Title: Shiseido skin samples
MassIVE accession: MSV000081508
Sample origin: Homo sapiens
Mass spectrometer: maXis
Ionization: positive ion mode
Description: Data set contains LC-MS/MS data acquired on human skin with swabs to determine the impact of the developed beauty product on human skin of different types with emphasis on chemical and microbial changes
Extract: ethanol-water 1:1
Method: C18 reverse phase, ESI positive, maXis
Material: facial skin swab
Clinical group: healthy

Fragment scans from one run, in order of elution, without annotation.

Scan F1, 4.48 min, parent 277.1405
277.1414:100 201.0477:38 219.0561:33 237.0639:20 216.9407:12 231.0897:7 247.0748:7 260.9306:7 238.9335:6 237.1010:6

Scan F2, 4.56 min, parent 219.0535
219.0524:100 209.0625:27 209.9539:17 133.0161:17 185.0830:14 179.1067:11 191.0547:9 189.0424:6

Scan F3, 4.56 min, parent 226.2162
226.2158:100 207.0306:13 96.9950:12 167.0731:10 191.0566:4 202.0107:3

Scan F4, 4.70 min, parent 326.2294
308.9026:100 89.0593:44 287.0438:42 200.9476:41 316.6934:39 266.1309:32 168.1395:31 211.0677:31 173.9331:30 178.0620:30

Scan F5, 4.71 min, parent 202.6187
201.0764:100 83.0864:73 195.8064:72 166.9595:57

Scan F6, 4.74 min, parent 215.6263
180.1749:100 198.1845:37 157.0805:36 139.0556:33 207.0523:30 189.0404:26 158.0904:24 201.0327:22 195.0847:19 155.0755:14

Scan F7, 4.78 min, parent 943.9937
943.9908:100 387.1530:10 239.0992:9 437.0700:9 940.9848:9 155.1164:9 849.7081:8 540.9784:7 469.3316:7 301.1444:7

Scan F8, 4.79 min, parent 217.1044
217.1037:100 151.0256:8 157.0834:7 174.9742:7 207.0503:6 131.0022:6 170.0376:5 210.1452:4 194.9754:4 211.7725:4

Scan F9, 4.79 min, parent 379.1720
157.0832:100 310.9557:12 277.9444:8 102.1024:8 253.1922:8 159.0885:7 282.8901:7 273.8457:6 245.0743:6 248.9344:6

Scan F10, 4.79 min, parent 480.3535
198.1838:100 480.3513:54 355.1285:15 190.9831:14 441.4981:14 199.2302:13 360.7711:12 355.0222:11 343.7787:11 412.9683:11

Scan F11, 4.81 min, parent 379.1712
157.0828:100 158.0862:11 369.8659:7 245.0820:6 319.9810:5 247.0839:5 305.8347:5 368.8702:5 328.9306:5 246.0870:4

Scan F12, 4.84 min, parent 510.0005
507.4983:100 498.4902:65 507.9993:40 507.3059:27 506.8193:21 378.0561:16 288.1141:16 508.3356:16 395.4778:15 149.0964:14

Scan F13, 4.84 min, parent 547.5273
103.0744:100 117.0894:80 147.1021:75 161.1199:47 133.0902:42 253.1660:34 177.1114:32 267.1794:30 158.0949:26 526.9886:26

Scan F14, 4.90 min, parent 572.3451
572.3430:100 103.0767:71 89.0593:40 147.1018:34 117.0894:32 133.0853:26 570.3441:22 177.1097:21 416.4602:18 511.0218:17

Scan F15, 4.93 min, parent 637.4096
637.4119:100 147.0997:40 635.8873:33 635.3859:26 368.8953:24 495.4863:24 579.5200:22 470.6921:21 509.2704:20 592.7265:19

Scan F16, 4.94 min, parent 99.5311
99.5321:100 97.0289:63 88.0248:62 90.5845:24 97.5272:23 90.5252:23 92.3360:7

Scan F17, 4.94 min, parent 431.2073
133.0634:100 297.1328:63 298.1440:26 364.0645:18 107.0880:17 235.1405:16 245.1342:14 261.9103:13 415.3979:13 134.0726:12

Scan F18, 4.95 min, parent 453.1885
453.1877:100 435.4472:44 131.0756:39 332.8525:37 358.0911:36 406.9669:31 278.9227:28 300.1318:28 343.7909:28 103.0770:26

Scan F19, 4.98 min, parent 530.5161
507.4967:100 499.5200:38 507.9985:37 444.1041:37 502.7351:36 357.0164:34 343.3021:33 330.9687:31 508.4983:30 241.1009:29

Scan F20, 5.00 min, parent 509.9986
507.4967:100 508.3872:66 498.4864:61 507.9981:55 227.2031:55 422.7156:35 507.5368:35 323.3777:28 371.9441:27 446.8587:25

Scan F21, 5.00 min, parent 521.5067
507.4996:100 498.5035:63 433.9523:53 247.9324:50 508.0048:41 504.6024:39 518.9992:35 256.9674:30 191.0857:27 395.4801:25

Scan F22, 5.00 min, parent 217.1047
217.1036:100 164.9572:12 185.0955:10 200.1557:9 158.0865:6 101.0619:6 171.0402:6 209.0677:6 198.1144:6 163.0257:6

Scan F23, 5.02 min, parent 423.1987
423.1994:100 421.2536:9 348.2998:6 191.0573:5 289.0306:5 261.1034:5 81.0706:4 328.6508:4 157.0881:3 173.0379:3

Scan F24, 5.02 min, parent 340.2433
298.9105:100 227.0388:98 329.8674:93 245.1520:84 309.9471:79 260.8907:78 245.8651:76 95.0870:73 245.0491:68 298.1013:68

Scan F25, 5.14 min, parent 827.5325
827.5364:100 825.9672:15 823.5771:7 337.9023:5 693.9476:5 339.0458:5 825.5579:4 533.7055:3 193.0629:3 271.9300:3

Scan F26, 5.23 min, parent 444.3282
157.0815:100 310.2337:71 311.2380:26 158.0842:12 349.8760:8 396.8374:6 160.1070:6 157.1271:5 225.0560:5 294.1558:5

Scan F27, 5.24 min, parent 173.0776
173.0774:100 156.9803:16 97.2931:4

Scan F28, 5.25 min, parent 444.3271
310.2364:100 157.0844:83 311.2411:37 133.0839:28 87.0426:28 140.1353:25 442.3180:24 255.0730:23 369.9518:22 280.9317:22

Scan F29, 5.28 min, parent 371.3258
268.2642:100 371.3218:78 269.2660:41 254.2460:30 254.0610:19 285.0353:19 251.8537:17 314.0038:15 351.3598:15 193.0559:13

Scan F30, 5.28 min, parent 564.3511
564.3480:100 561.8473:15 103.0737:11 562.3753:11 133.0839:9 238.1503:8 561.3574:7 117.0904:7 289.1835:7 161.1176:6
